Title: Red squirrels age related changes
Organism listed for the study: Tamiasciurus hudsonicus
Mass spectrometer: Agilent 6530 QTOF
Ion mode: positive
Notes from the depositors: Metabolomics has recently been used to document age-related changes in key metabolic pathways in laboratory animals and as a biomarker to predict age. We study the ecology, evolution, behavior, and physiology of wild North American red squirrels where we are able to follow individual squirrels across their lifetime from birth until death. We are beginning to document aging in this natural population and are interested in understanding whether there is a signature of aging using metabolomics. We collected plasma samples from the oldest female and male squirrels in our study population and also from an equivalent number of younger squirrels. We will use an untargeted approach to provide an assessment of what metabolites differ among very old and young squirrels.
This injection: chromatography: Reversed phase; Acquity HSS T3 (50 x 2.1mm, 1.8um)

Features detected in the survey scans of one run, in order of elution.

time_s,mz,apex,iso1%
1490,413.758,4.9e3,53
1490,805.560,3.6e3,-
1490,398.290,4.8e3,-
1490,822.592,4.3e3,58
1490,788.057,3.5e3,-
1491,780.587,1.2e4,-
1491,784.058,7.4e3,-
1491,781.579,4.8e3,-
1491,793.049,3.5e3,-
1491,787.059,3.3e3,-
1491,778.564,3.3e3,72
1491,844.554,3.0e3,-
1492,819.609,6.0e3,-
1495,788.544,9.1e3,83
1495,772.069,4.3e3,35
1496,779.558,2.0e4,92
1496,781.059,4.9e3,-
1496,718.539,4.8e3,43
1496,478.330,1.9e4,26
1496,780.570,1.7e4,40
1496,339.183,7.6e3,27
1496,421.269,5.2e3,59
1496,799.595,4.0e3,40
1496,407.757,3.6e3,-
1497,758.594,7.5e3,-
1497,805.063,4.1e3,-
1497,759.579,3.9e3,-
1497,813.587,3.8e3,-
1497,726.543,8.1e3,51
1497,844.550,3.7e3,-
1498,733.621,1.5e4,50
1498,797.063,4.3e3,32
1498,755.601,4.1e3,-
1499,425.767,6.9e3,58
1499,817.065,6.5e3,-
1499,748.574,6.1e3,48
1499,791.574,5.4e3,-
1499,820.069,3.5e3,-
1499,416.780,1.4e4,51
1499,834.073,4.4e3,-
